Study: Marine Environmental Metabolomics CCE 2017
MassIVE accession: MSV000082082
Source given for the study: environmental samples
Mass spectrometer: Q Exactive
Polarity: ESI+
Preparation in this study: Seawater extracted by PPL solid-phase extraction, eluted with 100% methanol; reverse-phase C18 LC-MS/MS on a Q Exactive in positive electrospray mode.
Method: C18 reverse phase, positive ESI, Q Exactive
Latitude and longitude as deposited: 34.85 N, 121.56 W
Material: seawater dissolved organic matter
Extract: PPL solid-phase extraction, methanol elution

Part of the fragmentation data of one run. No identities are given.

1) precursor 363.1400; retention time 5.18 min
[363.1430, 100] [345.1336, 41] [317.1385, 40] [345.1714, 40] [299.1275, 34] [327.1593, 23] [299.1637, 23] [271.1337, 22] [257.1167, 19] [229.1216, 18] [211.1123, 18] [253.1218, 18] [243.1379, 18] [232.0827, 17] [317.1750, 17] [271.1664, 17] [327.1221, 16] [215.1075, 16] [281.1188, 16] [281.1506, 15] [213.1272, 14] [225.1274, 14] [197.1316, 14] [145.1015, 14] [157.1017, 13] [199.1115, 13] [303.1216, 13] [239.1432, 13] [107.0854, 13] [285.1483, 13] [171.1167, 13] [159.1169, 12] [255.1375, 12] [159.0807, 12] [227.1430, 12] [109.0649, 12]

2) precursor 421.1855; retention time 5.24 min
[385.1651, 100] [403.1825, 93] [357.1728, 80] [339.1598, 78] [403.1383, 65] [357.1307, 64] [311.1302, 58] [311.1576, 56] [375.1873, 53] [283.1331, 48] [295.1317, 45] [119.0857, 43] [375.1447, 42] [183.1169, 41] [187.1118, 41] [297.1480, 40] [241.1223, 40] [251.1418, 40] [313.1421, 39] [197.1328, 38] [171.1173, 37] [107.0855, 37] [135.0805, 37] [329.1390, 37] [329.1737, 37] [95.0493, 36] [161.0962, 36] [203.1064, 35] [267.1378, 35] [145.1013, 35] [315.1585, 34] [225.1282, 34] [109.0650, 34] [195.1165, 33] [293.1176, 33] [321.1465, 33]

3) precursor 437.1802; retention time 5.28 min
[437.1858, 100] [401.1590, 68] [419.1714, 57] [373.1666, 54] [355.1541, 54] [327.1592, 42] [313.1423, 38] [161.0960, 35] [383.1491, 34] [281.1526, 31] [337.1429, 31] [119.0855, 30] [271.1324, 30] [391.1783, 28] [309.1486, 28] [359.1492, 28] [267.1373, 28] [211.1112, 27] [135.0806, 27] [197.1325, 27] [159.0807, 26] [109.0648, 25] [285.1483, 25] [165.0907, 24] [229.1231, 24] [327.1221, 24] [195.1167, 24] [299.1268, 24] [123.0805, 23] [157.1013, 23] [215.1068, 23] [137.0597, 23] [295.1317, 23] [83.0492, 23] [355.1915, 22] [121.1013, 22]

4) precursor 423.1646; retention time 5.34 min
[359.1488, 100] [405.1479, 86] [341.1382, 84] [387.1397, 73] [377.1577, 68] [313.1425, 50] [341.1751, 50] [387.1871, 46] [405.2042, 45] [229.1223, 43] [109.0647, 43] [135.0805, 43] [299.1270, 43] [369.1327, 42] [315.1587, 42] [295.1320, 41] [267.1379, 41] [285.1480, 40] [107.0854, 40] [215.1067, 39] [271.1322, 39] [369.1710, 37] [159.1167, 37] [253.1221, 37] [359.1866, 37] [317.1381, 36] [243.1374, 36] [299.1637, 36] [123.0805, 36] [227.1066, 35] [157.1011, 35] [331.1544, 35] [323.1628, 35] [213.1278, 34] [255.1381, 34] [83.0492, 33]

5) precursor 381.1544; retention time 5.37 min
[317.1383, 100] [363.1441, 85] [381.1493, 81] [345.1331, 66] [271.1330, 64] [335.1492, 59] [299.1275, 59] [289.1432, 50] [299.1640, 47] [363.1813, 46] [317.1745, 42] [345.1705, 41] [229.1224, 40] [243.1384, 36] [187.1120, 36] [253.1221, 33] [171.1167, 33] [145.1011, 32] [157.1016, 32] [275.1281, 32] [257.1163, 32] [271.1688, 30] [185.1327, 30] [327.1593, 28] [119.0857, 27] [215.1067, 27] [225.1270, 27] [183.1160, 26] [199.1116, 26] [215.1424, 26] [273.1484, 25] [159.1166, 25] [173.0961, 25] [161.0962, 24] [123.0807, 24] [109.0648, 24]

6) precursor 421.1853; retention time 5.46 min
[403.1788, 100] [339.1595, 98] [357.1717, 81] [385.1665, 70] [403.1275, 67] [311.1638, 63] [375.1831, 58] [357.1318, 53] [375.1397, 52] [367.1544, 49] [315.1588, 49] [217.1779, 49] [107.0857, 45] [251.1429, 45] [269.1529, 42] [293.1537, 42] [157.1013, 42] [297.1491, 41] [329.1382, 41] [385.1271, 40] [339.1223, 39] [239.1437, 38] [229.1232, 38] [227.1074, 37] [159.0808, 37] [215.1062, 37] [175.0759, 37] [109.0649, 37] [237.1281, 36] [173.0963, 36] [271.1331, 35] [329.1742, 35] [241.1224, 35] [265.1580, 35] [123.0805, 34] [135.0802, 34]

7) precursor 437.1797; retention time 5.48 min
[437.1843, 100] [373.1642, 62] [419.1710, 54] [327.1588, 47] [401.1563, 47] [355.1545, 42] [281.1527, 32] [203.1068, 32] [391.1754, 32] [173.0962, 31] [107.0857, 27] [313.1420, 26] [337.1435, 26] [309.1482, 26] [243.1380, 25] [241.1224, 25] [171.1165, 24] [109.0647, 24] [253.1215, 24] [157.1014, 24] [145.1011, 24] [135.0803, 23] [123.0804, 23] [133.1014, 22] [345.1701, 22] [295.1326, 21] [331.1545, 21] [377.1617, 21] [401.1995, 21] [121.0648, 21] [211.1115, 21] [163.0752, 20] [139.0754, 20] [95.0493, 20] [109.1015, 20] [209.1334, 20]

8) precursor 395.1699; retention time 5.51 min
[395.1673, 100] [359.1490, 87] [331.1540, 84] [377.1592, 70] [313.1430, 65] [285.1485, 63] [349.1654, 48] [303.1588, 36] [271.1320, 36] [341.1379, 34] [267.1375, 34] [173.0963, 33] [289.1430, 29] [119.0853, 29] [197.1323, 29] [157.1013, 28] [107.0854, 28] [215.1079, 28] [257.1526, 27] [243.1378, 27] [317.1382, 27] [229.1230, 25] [171.1168, 25] [203.1057, 25] [169.1015, 24] [253.1227, 24] [295.1321, 24] [217.1222, 24] [147.0805, 23] [161.0960, 23] [191.1071, 23] [123.0805, 23] [269.1538, 22] [331.1173, 22] [239.1434, 21] [199.1116, 21]

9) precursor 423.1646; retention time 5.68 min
[359.1463, 100] [387.1848, 99] [405.1999, 94] [405.1533, 87] [359.1879, 84] [313.1426, 82] [341.1740, 74] [107.0854, 70] [387.1365, 70] [377.1600, 67] [341.1428, 66] [187.1120, 60] [369.1703, 59] [285.1482, 57] [119.0857, 53] [109.0649, 50] [145.1011, 49] [133.1013, 49] [225.1272, 49] [189.0911, 49] [281.1534, 48] [229.1224, 47] [217.1226, 47] [175.1120, 47] [243.1390, 45] [173.0963, 45] [159.1170, 44] [199.1115, 44] [313.1785, 44] [331.1537, 44] [161.0961, 44] [317.1377, 43] [123.0803, 43] [215.1068, 43] [323.1629, 42] [299.1641, 42]

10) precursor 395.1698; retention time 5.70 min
[377.1593, 100] [395.1660, 95] [359.1489, 78] [331.1536, 76] [313.1427, 69] [285.1479, 48] [243.1378, 42] [349.1651, 39] [341.1383, 37] [271.1328, 34] [335.1473, 33] [317.1385, 32] [173.0963, 31] [107.0852, 30] [157.1008, 30] [303.1585, 30] [257.1537, 30] [229.1220, 28] [109.0648, 26] [267.1374, 26] [95.0856, 26] [135.0800, 26] [289.1431, 25] [225.1277, 25] [239.1429, 24] [295.1319, 24] [299.1275, 23] [201.0906, 23] [287.1636, 23] [187.1119, 23] [203.1066, 23] [81.0701, 22] [269.1534, 21] [359.1858, 21] [331.1907, 21] [197.1325, 21]

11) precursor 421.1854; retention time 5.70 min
[421.1917, 100] [403.1769, 43] [339.1590, 29] [385.1644, 25] [357.1705, 25] [311.1635, 19] [329.1748, 17] [403.1347, 17] [367.1543, 16] [375.1800, 16] [297.1472, 16] [241.1226, 16] [145.1015, 14] [293.1527, 14] [105.0699, 14] [225.1281, 14] [209.1333, 14] [343.1552, 14] [109.0650, 14] [171.1171, 14] [283.1323, 13] [279.1387, 13] [95.0493, 13] [147.0806, 13] [357.1324, 13] [83.0493, 12] [315.1590, 12] [119.0857, 12] [213.1276, 12] [183.1171, 12] [159.0805, 12] [215.1066, 12] [121.1011, 12] [95.0857, 12] [135.0804, 11] [175.1119, 11]

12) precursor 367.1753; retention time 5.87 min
[349.1651, 100] [303.1587, 91] [285.1484, 80] [331.1537, 77] [257.1537, 57] [367.1730, 57] [243.1371, 45] [321.1699, 44] [313.1419, 43] [229.1224, 38] [171.1170, 37] [289.1431, 35] [303.1220, 34] [349.1272, 34] [173.0958, 33] [261.1475, 33] [135.0801, 32] [275.1277, 32] [321.1325, 31] [215.1427, 30] [159.1169, 29] [119.0857, 29] [107.0855, 29] [109.0649, 29] [157.1008, 29] [175.1119, 29] [145.1010, 28] [189.0913, 28] [247.1331, 27] [187.1120, 27] [177.0913, 27] [203.1065, 26] [344.1163, 26] [161.0962, 26] [215.1062, 26] [271.1326, 26]

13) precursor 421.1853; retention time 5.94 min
[421.1898, 100] [403.1766, 45] [357.1715, 38] [385.1646, 32] [375.1821, 29] [339.1592, 27] [311.1641, 21] [329.1756, 19] [297.1485, 18] [293.1532, 18] [135.0802, 17] [361.1647, 16] [109.0649, 16] [269.1526, 16] [283.1683, 16] [147.0803, 16] [159.1168, 16] [133.1014, 16] [119.0854, 15] [171.1169, 15] [197.1318, 15] [343.1541, 15] [93.0699, 15] [107.0856, 15] [173.0963, 15] [255.1372, 14] [83.0494, 14] [227.1064, 14] [367.1546, 13] [183.1171, 13] [241.1221, 13] [161.0962, 13] [121.1015, 13] [187.1120, 13] [315.1596, 13] [105.0701, 13]

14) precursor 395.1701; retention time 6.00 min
[395.1670, 100] [313.1429, 99] [331.1538, 97] [377.1599, 92] [359.1493, 82] [285.1483, 75] [349.1662, 54] [341.1382, 46] [203.1067, 44] [289.1437, 42] [243.1381, 40] [157.1010, 39] [271.1331, 37] [303.1595, 34] [173.0962, 33] [123.0804, 33] [257.1548, 33] [331.1910, 32] [335.1493, 32] [107.0856, 32] [269.1543, 29] [145.1015, 29] [133.1014, 28] [359.1868, 27] [175.1120, 27] [135.0805, 26] [159.1170, 26] [299.1277, 26] [215.1071, 25] [185.1321, 25] [161.0964, 25] [377.1977, 25] [267.1378, 24] [93.0700, 24] [313.1797, 24] [341.1750, 24]

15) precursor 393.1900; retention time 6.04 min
[393.1914, 100] [375.1394, 85] [329.1752, 82] [375.1829, 78] [329.1384, 59] [357.1714, 58] [283.1690, 49] [143.1181, 49] [311.1647, 48] [301.1436, 42] [145.1013, 40] [119.0857, 37] [255.1378, 37] [157.1017, 36] [357.1337, 36] [347.1482, 36] [107.0857, 35] [133.1009, 35] [347.1861, 33] [173.0960, 33] [161.0966, 33] [311.1286, 33] [283.1326, 32] [241.1229, 32] [137.0960, 32] [187.1118, 31] [301.1794, 31] [171.1171, 31] [197.1324, 31] [339.1593, 30] [95.0855, 30] [131.0855, 30] [287.1268, 29] [227.1432, 28] [159.1168, 27] [109.0649, 27]

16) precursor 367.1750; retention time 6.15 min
[349.1652, 100] [303.1588, 92] [331.1540, 90] [285.1485, 77] [257.1537, 72] [243.1378, 58] [367.1714, 54] [321.1709, 50] [289.1431, 49] [159.1172, 44] [313.1430, 44] [107.0853, 43] [157.1012, 41] [119.0855, 36] [171.1160, 36] [151.0756, 36] [321.1329, 35] [205.1226, 35] [271.1337, 34] [161.0961, 33] [239.1431, 33] [173.1326, 33] [123.0805, 32] [247.1325, 32] [229.1228, 31] [173.0964, 31] [197.1327, 31] [159.0806, 31] [233.1171, 31] [109.0649, 31] [215.1070, 31] [121.1012, 31] [189.0911, 30] [225.1277, 30] [187.1112, 30] [177.0913, 29]

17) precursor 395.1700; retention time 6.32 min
[395.1662, 100] [331.1540, 99] [377.1587, 92] [313.1423, 79] [359.1468, 63] [285.1482, 52] [349.1645, 50] [107.0854, 45] [359.1858, 42] [303.1591, 42] [161.0961, 40] [239.1434, 40] [175.1118, 40] [119.0857, 38] [133.1011, 37] [123.0805, 37] [157.1013, 36] [243.1379, 35] [173.1325, 35] [227.1438, 34] [257.1539, 34] [177.0913, 33] [187.1114, 33] [145.1011, 32] [105.0697, 32] [95.0856, 32] [151.0750, 32] [197.1325, 32] [229.1214, 31] [331.1905, 31] [313.1788, 31] [289.1436, 31] [377.1981, 31] [203.1066, 30] [149.0961, 30] [271.1328, 29]

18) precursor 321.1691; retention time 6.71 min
[321.1674, 100] [303.1582, 20] [275.1638, 12] [257.1538, 12] [285.1483, 10] [261.1487, 9] [215.1429, 8] [145.1011, 7] [159.1168, 6] [173.1325, 6] [217.1227, 6] [263.1258, 6] [133.1011, 6] [173.0960, 6] [201.1274, 6] [243.1386, 5] [187.1482, 5] [171.1175, 5] [303.1220, 5] [288.1717, 5] [229.1587, 5] [119.0856, 5] [157.1012, 5] [109.0648, 4] [105.0699, 4] [185.1321, 4] [107.0854, 4] [175.1117, 4] [159.0805, 4] [229.1224, 4] [121.1013, 4] [275.1271, 4] [211.1480, 4] [161.0965, 4] [245.1164, 4] [239.1425, 4]

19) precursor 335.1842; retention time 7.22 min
[335.1830, 100] [317.1746, 14] [271.1692, 11] [289.1790, 8] [299.1635, 8] [289.1427, 5] [271.1331, 5] [119.0855, 5] [171.1171, 5] [317.1372, 5] [135.1167, 5] [177.0906, 5] [257.1526, 4] [229.1228, 4] [275.1653, 4] [173.1327, 4] [277.1409, 4] [227.1432, 4] [173.0964, 4] [123.0802, 4] [151.0754, 4] [107.0854, 4] [121.1013, 4] [147.1171, 4] [145.1012, 4] [243.1752, 4] [157.1018, 4] [187.1120, 4] [185.1324, 4] [201.1274, 4] [105.0699, 4] [159.1169, 4] [225.1644, 3] [133.1010, 3] [229.1589, 3] [299.2001, 3]

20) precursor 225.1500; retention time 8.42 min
[100.1120, 100] [225.1494, 47] [143.1179, 19] [83.0856, 14]

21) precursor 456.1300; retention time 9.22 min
[456.1321, 100] [384.1785, 70] [420.1553, 69] [269.1537, 6] [109.0651, 2] [287.1633, 2] [291.2550, 2] [95.0860, 2] [81.0700, 2] [161.0957, 1]

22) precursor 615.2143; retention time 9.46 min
[615.2143, 100] [315.1625, 42] [282.9787, 33] [264.9684, 15] [300.9893, 14] [161.0122, 10] [143.0019, 9] [201.0072, 8] [389.2015, 6] [375.0270, 5] [182.9973, 3] [162.9919, 3] [246.9585, 3] [357.0159, 3] [240.9695, 3] [597.2113, 3] [224.9737, 2] [144.9813, 2] [333.1740, 2] [219.0176, 2] [555.1837, 2] [445.4016, 2] [81.0700, 2] [116.9863, 2] [182.8609, 2] [244.9997, 1] [98.9747, 1]

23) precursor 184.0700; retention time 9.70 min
[113.9640, 100] [184.0716, 73] [114.9652, 70] [106.0370, 61] [105.0337, 60] [132.9767, 40] [131.9740, 30] [86.0966, 27] [125.0002, 24] [160.9712, 23] [142.9609, 19] [90.9478, 18] [141.9589, 7] [159.9696, 7] [152.0699, 5]

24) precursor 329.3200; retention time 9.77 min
[268.2634, 100] [329.3165, 10] [81.0698, 2] [285.1830, 2] [95.0848, 2]

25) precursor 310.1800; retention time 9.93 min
[310.1780, 100] [184.0734, 18] [86.0966, 10] [254.0084, 9] [81.0701, 9] [104.1073, 8] [240.0988, 6] [91.0544, 5] [93.0698, 5]

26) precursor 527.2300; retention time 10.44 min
[198.9742, 100] [527.2355, 41] [435.1884, 12] [89.0597, 5] [216.9847, 5] [124.9374, 5] [85.1013, 3] [312.2607, 3] [133.0858, 3]

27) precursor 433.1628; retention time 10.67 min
[433.1633, 100] [142.9387, 11] [125.9360, 4] [307.0213, 4] [375.2495, 3] [353.2066, 2] [141.9307, 2] [347.0513, 1]

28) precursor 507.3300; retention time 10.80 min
[195.0029, 100] [507.3304, 42] [313.2731, 30] [176.9924, 5] [95.0855, 5] [85.1013, 4] [81.0700, 3] [83.0857, 3] [109.1013, 3]

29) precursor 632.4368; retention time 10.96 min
[87.0441, 100] [552.3614, 32] [507.3286, 12] [632.4421, 6] [89.0601, 4] [147.0807, 2] [291.2316, 2] [128.8686, 2] [85.1017, 2]

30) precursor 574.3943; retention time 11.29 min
[213.0759, 100] [195.0653, 48] [325.2013, 17] [167.0705, 10] [137.0599, 7] [149.0596, 7] [255.0856, 5] [177.0547, 4] [113.0598, 3] [273.0967, 2] [95.0491, 2] [121.0647, 2]
